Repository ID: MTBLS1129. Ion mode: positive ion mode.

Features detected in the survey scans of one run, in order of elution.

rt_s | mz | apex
263 | 337.251 | 5.2e3
263 | 243.628 | 4.3e3
263 | 448.303 | 3.6e3
263 | 299.138 | 3.2e3
263 | 273.146 | 3.1e3
263 | 144.983 | 3.1e3
264 | 245.135 | 5.2e3
264 | 163.074 | 4.4e3
264 | 226.215 | 3.4e3
264 | 585.271 | 7.3e3
264 | 229.139 | 3.5e3
264 | 323.081 | 3.2e3
264 | 246.151 | 1.3e4
264 | 310.965 | 3.0e3
265 | 218.971 | 3.6e3
265 | 216.098 | 5.9e3
265 | 181.085 | 6.7e3
266 | 210.183 | 4.6e3
266 | 218.151 | 6.2e3
266 | 257.975 | 3.8e3
266 | 90.506 | 3.7e3
267 | 255.010 | 3.7e3
267 | 273.951 | 3.5e3
268 | 208.943 | 7.4e3
268 | 126.988 | 4.7e3
268 | 282.907 | 3.6e3
268 | 344.872 | 3.1e3
269 | 278.024 | 3.2e3
269 | 301.076 | 3.1e3
269 | 464.281 | 1.2e4
269 | 538.250 | 8.1e3
270 | 126.990 | 5.7e3
270 | 256.954 | 3.9e3
270 | 144.981 | 3.8e3
270 | 96.960 | 3.4e3
271 | 318.877 | 1.2e4
271 | 316.052 | 1.2e4
271 | 231.907 | 9.0e3
271 | 273.952 | 6.1e3
271 | 100.111 | 6.1e3
271 | 280.094 | 6.1e3
271 | 216.948 | 4.9e3
271 | 259.990 | 4.6e3
271 | 90.525 | 4.7e3
271 | 256.958 | 3.4e3
272 | 255.942 | 1.3e4
272 | 353.143 | 3.2e3
272 | 112.006 | 3.2e3
274 | 557.218 | 6.5e3
274 | 255.010 | 3.2e3
274 | 219.899 | 3.6e3
274 | 225.911 | 3.2e3
274 | 287.097 | 3.1e3
274 | 552.262 | 3.1e3
274 | 219.896 | 4.0e3
275 | 553.288 | 4.8e3
275 | 612.292 | 7.5e3
275 | 635.279 | 3.3e3
275 | 673.205 | 3.0e3
276 | 287.173 | 7.7e3
276 | 344.875 | 3.2e3
277 | 368.188 | 6.6e3
277 | 218.974 | 3.8e3
277 | 367.135 | 7.3e3
278 | 272.933 | 8.6e3
278 | 261.110 | 4.2e3
278 | 282.903 | 4.0e3
278 | 104.008 | 3.3e3
278 | 250.177 | 1.3e4
278 | 255.942 | 1.3e4
279 | 218.148 | 5.9e3
279 | 90.506 | 4.7e3
279 | 257.975 | 3.4e3
280 | 599.283 | 2.0e4
280 | 599.289 | 1.9e4
280 | 279.092 | 1.1e4
280 | 272.936 | 8.9e3
280 | 301.073 | 4.9e3
281 | 627.534 | 3.3e3
282 | 231.904 | 6.6e3
282 | 273.951 | 3.5e3
282 | 271.188 | 1.2e4
283 | 225.195 | 2.2e4
283 | 247.176 | 3.1e3
284 | 292.150 | 2.1e4
284 | 583.254 | 7.4e3
285 | 90.526 | 4.4e3
285 | 218.974 | 3.4e3
285 | 82.014 | 6.6e3
286 | 236.999 | 6.2e3
286 | 215.092 | 5.0e3
286 | 156.040 | 1.0e4
286 | 255.010 | 3.4e3
286 | 359.288 | 4.8e3
287 | 206.190 | 3.5e3
287 | 255.945 | 1.3e4
288 | 282.907 | 4.0e3
289 | 90.506 | 5.0e3
290 | 555.315 | 5.9e3
290 | 355.263 | 1.2e4
290 | 272.933 | 9.0e3
290 | 382.205 | 5.5e3
290 | 373.272 | 4.5e3
290 | 282.903 | 3.9e3
291 | 126.994 | 5.2e3
291 | 309.129 | 7.7e3
291 | 261.107 | 3.1e3
292 | 365.277 | 5.3e3
292 | 343.292 | 4.0e3
292 | 126.991 | 5.7e3
292 | 255.157 | 5.2e3
293 | 296.177 | 5.7e3
293 | 591.346 | 4.6e3
293 | 219.896 | 3.8e3
293 | 169.045 | 3.4e3
293 | 218.974 | 3.4e3
294 | 350.139 | 4.2e3
294 | 256.263 | 3.1e3
294 | 370.202 | 4.1e3
294 | 171.138 | 3.2e3
294 | 414.299 | 2.3e4
294 | 488.264 | 3.9e3
295 | 255.942 | 1.3e4
295 | 177.955 | 4.5e3
295 | 472.301 | 3.4e3
295 | 218.151 | 5.6e3
295 | 318.299 | 3.2e3
295 | 137.986 | 3.1e3
297 | 158.961 | 1.2e4
298 | 236.999 | 5.3e3
298 | 344.218 | 1.1e4
298 | 282.903 | 4.5e3
299 | 385.303 | 5.9e3
299 | 288.287 | 4.4e3
299 | 245.077 | 7.1e3
299 | 218.977 | 3.3e3
301 | 88.951 | 2.3e4
301 | 241.978 | 2.1e4
301 | 188.918 | 1.3e4
301 | 316.053 | 1.3e4
301 | 318.875 | 1.1e4
301 | 151.034 | 8.9e3
301 | 273.952 | 7.2e3
301 | 192.940 | 5.6e3
301 | 77.037 | 5.2e3
301 | 100.110 | 4.8e3
301 | 212.073 | 3.2e3
301 | 773.299 | 9.4e3
301 | 775.312 | 8.8e3
301 | 256.954 | 4.2e3
301 | 313.154 | 3.2e3
301 | 254.246 | 4.2e3
301 | 475.168 | 4.1e3
302 | 299.137 | 3.5e3
302 | 485.269 | 4.2e3
303 | 200.237 | 9.1e3
303 | 215.093 | 5.1e3
304 | 605.549 | 3.8e3
305 | 288.291 | 1.7e4
305 | 134.117 | 6.7e3
306 | 272.933 | 9.2e3
306 | 219.896 | 3.8e3
306 | 215.158 | 2.0e4
306 | 491.229 | 1.6e4
306 | 318.105 | 8.2e3
307 | 537.201 | 1.1e4
307 | 535.203 | 9.3e3
307 | 219.899 | 4.3e3
307 | 384.221 | 6.3e3
307 | 475.171 | 3.9e3
307 | 217.104 | 3.1e3
308 | 176.554 | 3.8e3
308 | 229.140 | 4.0e3
309 | 111.009 | 3.0e3
309 | 255.942 | 1.3e4
309 | 214.251 | 1.1e4
309 | 225.911 | 3.9e3
309 | 218.151 | 5.5e3
309 | 278.027 | 3.1e3
310 | 348.988 | 7.0e3
310 | 327.005 | 3.9e3
310 | 251.000 | 3.7e3
310 | 329.004 | 3.3e3
310 | 759.286 | 6.2e3
310 | 761.301 | 4.9e3
310 | 605.554 | 3.8e3
310 | 299.136 | 3.4e3
311 | 256.299 | 7.0e3
312 | 215.093 | 5.5e3
312 | 419.239 | 3.1e3
312 | 257.975 | 3.1e3
312 | 236.999 | 5.2e3
312 | 605.545 | 4.1e3
312 | 218.977 | 3.2e3
313 | 228.270 | 5.9e3
313 | 73.532 | 4.8e3
313 | 236.108 | 4.0e3
313 | 344.278 | 3.4e3
314 | 597.272 | 6.7e3
314 | 219.899 | 4.1e3
314 | 257.979 | 3.5e3
314 | 255.010 | 3.2e3
315 | 255.945 | 1.3e4
315 | 239.966 | 9.1e3
315 | 229.142 | 3.9e3
316 | 260.235 | 3.2e3
316 | 238.216 | 5.4e3
316 | 282.903 | 4.3e3
317 | 229.139 | 4.0e3
318 | 759.284 | 4.0e3
318 | 225.911 | 3.9e3
318 | 257.975 | 3.6e3
318 | 761.297 | 4.3e3
318 | 177.949 | 3.9e3
319 | 218.151 | 5.0e3
319 | 236.999 | 4.7e3
319 | 174.127 | 1.2e4
319 | 280.263 | 9.6e3
319 | 369.309 | 3.8e3
319 | 219.899 | 3.6e3
320 | 324.236 | 4.6e3
320 | 209.188 | 3.5e3
321 | 168.031 | 5.5e3
321 | 290.945 | 3.7e3
321 | 239.161 | 3.5e3
321 | 218.148 | 5.2e3
322 | 282.903 | 4.1e3
322 | 237.002 | 4.6e3
323 | 301.074 | 4.0e3
324 | 358.293 | 2.3e4
324 | 141.000 | 1.0e4
324 | 272.936 | 8.5e3
324 | 219.896 | 3.3e3
325 | 460.272 | 2.2e4
325 | 415.210 | 9.2e3
325 | 453.168 | 8.7e3
325 | 514.318 | 4.2e3
325 | 256.954 | 3.7e3
326 | 429.368 | 2.2e4
326 | 633.360 | 3.7e3
326 | 272.933 | 8.6e3
326 | 177.949 | 3.8e3
327 | 346.197 | 1.6e4
327 | 159.076 | 6.7e3
327 | 307.128 | 6.3e3
327 | 325.138 | 6.3e3
327 | 482.322 | 4.8e3
327 | 521.217 | 4.2e3
327 | 230.122 | 4.1e3
327 | 217.104 | 3.4e3
327 | 147.033 | 4.0e3
328 | 168.028 | 4.3e3
328 | 301.131 | 4.0e3
329 | 395.327 | 3.5e3
329 | 337.236 | 5.5e3
329 | 452.313 | 3.1e3
330 | 293.207 | 6.6e3
330 | 468.309 | 1.1e4
330 | 282.903 | 4.2e3
330 | 229.142 | 4.0e3
330 | 457.229 | 4.7e3
331 | 88.951 | 1.9e4
331 | 316.054 | 1.4e4
331 | 188.919 | 1.3e4
331 | 318.876 | 1.3e4
331 | 101.949 | 1.1e4
331 | 231.907 | 9.9e3
331 | 192.940 | 5.5e3
331 | 77.037 | 4.6e3
331 | 81.521 | 2.3e4
331 | 255.945 | 1.4e4
331 | 539.210 | 1.1e4
331 | 310.236 | 8.0e3
331 | 147.037 | 3.9e3
332 | 125.084 | 3.9e3
332 | 318.299 | 8.3e3
332 | 459.381 | 7.3e3
332 | 531.269 | 5.5e3
333 | 272.936 | 9.0e3
333 | 272.200 | 7.9e3
333 | 219.896 | 3.4e3
333 | 218.151 | 5.2e3
334 | 603.532 | 3.5e3
334 | 288.200 | 1.0e4
334 | 156.041 | 8.7e3
335 | 455.382 | 9.6e3
335 | 225.911 | 4.3e3
335 | 282.907 | 4.3e3
335 | 273.951 | 3.1e3
335 | 217.104 | 3.4e3
336 | 426.261 | 3.2e3
337 | 175.134 | 6.8e3
337 | 382.316 | 1.6e4
337 | 237.002 | 5.1e3
337 | 295.607 | 4.5e3
337 | 219.899 | 3.3e3
338 | 490.289 | 8.1e3
338 | 552.257 | 6.6e3
338 | 262.637 | 5.7e3
338 | 149.059 | 4.2e3
338 | 321.130 | 3.7e3
338 | 437.192 | 4.0e3
338 | 263.201 | 2.3e4
338 | 605.549 | 5.1e3
339 | 627.534 | 4.4e3
339 | 350.254 | 4.6e3
340 | 448.249 | 6.1e3
340 | 518.322 | 1.9e4
341 | 229.139 | 3.6e3
341 | 384.295 | 3.2e3
341 | 266.641 | 8.8e3
341 | 272.933 | 7.9e3
341 | 228.270 | 3.4e3
341 | 266.638 | 9.1e3
341 | 325.198 | 5.5e3
341 | 290.640 | 4.9e3
341 | 542.322 | 1.2e4
341 | 256.954 | 3.6e3
342 | 279.092 | 8.2e3
342 | 605.552 | 5.2e3
342 | 236.999 | 4.9e3
342 | 273.955 | 3.1e3
342 | 282.277 | 2.0e4
342 | 147.035 | 4.6e3
342 | 284.295 | 4.0e3
342 | 241.178 | 3.8e3
343 | 272.936 | 8.1e3
344 | 255.010 | 3.2e3
344 | 149.059 | 5.0e3
344 | 359.238 | 3.9e3
345 | 290.142 | 4.4e3
345 | 229.142 | 3.7e3
345 | 625.249 | 3.1e3
345 | 416.333 | 6.9e3
345 | 218.151 | 4.4e3
345 | 445.336 | 5.0e3
346 | 416.339 | 6.1e3
346 | 225.911 | 4.2e3
346 | 512.335 | 3.5e3
346 | 255.942 | 1.1e4
346 | 374.318 | 8.6e3
346 | 452.275 | 1.8e4
346 | 410.266 | 4.0e3
346 | 454.332 | 3.3e3
348 | 398.318 | 3.9e3
348 | 476.311 | 3.7e3
348 | 317.110 | 3.3e3
348 | 372.310 | 2.0e4
348 | 494.549 | 1.7e4
348 | 578.276 | 1.5e4
348 | 308.615 | 1.0e4
348 | 258.278 | 9.4e3
348 | 258.653 | 6.2e3
348 | 595.264 | 6.0e3
348 | 300.629 | 4.1e3
348 | 258.650 | 6.2e3
348 | 282.903 | 3.6e3
349 | 304.300 | 1.3e4
349 | 337.106 | 6.9e3
349 | 605.545 | 5.5e3
349 | 255.193 | 1.4e4
349 | 260.641 | 3.7e3
350 | 482.323 | 1.3e4
350 | 256.299 | 5.5e3
350 | 603.533 | 3.2e3
351 | 176.554 | 3.6e3
351 | 463.264 | 3.3e3
351 | 272.936 | 7.5e3
351 | 343.244 | 1.5e4
351 | 511.156 | 1.4e4
351 | 325.199 | 1.2e4
351 | 462.266 | 7.3e3
351 | 321.263 | 7.1e3
352 | 527.130 | 7.8e3
352 | 218.151 | 4.8e3
352 | 237.002 | 4.6e3
352 | 168.025 | 3.7e3
352 | 790.554 | 3.2e3
352 | 415.353 | 1.2e4
352 | 279.096 | 8.0e3
353 | 478.290 | 9.0e3
353 | 478.294 | 8.9e3
353 | 611.285 | 7.4e3
353 | 337.273 | 5.3e3
354 | 275.647 | 4.3e3
354 | 517.312 | 3.1e3
354 | 319.194 | 4.7e3
354 | 502.294 | 3.1e3
354 | 542.319 | 1.9e4
354 | 604.291 | 9.8e3
354 | 568.337 | 7.9e3
354 | 321.623 | 6.4e3
354 | 271.660 | 5.9e3
354 | 520.575 | 4.5e3
354 | 125.085 | 4.3e3
354 | 621.281 | 3.8e3
354 | 303.644 | 3.1e3
355 | 240.099 | 5.3e3
355 | 282.903 | 3.6e3
355 | 313.636 | 3.1e3
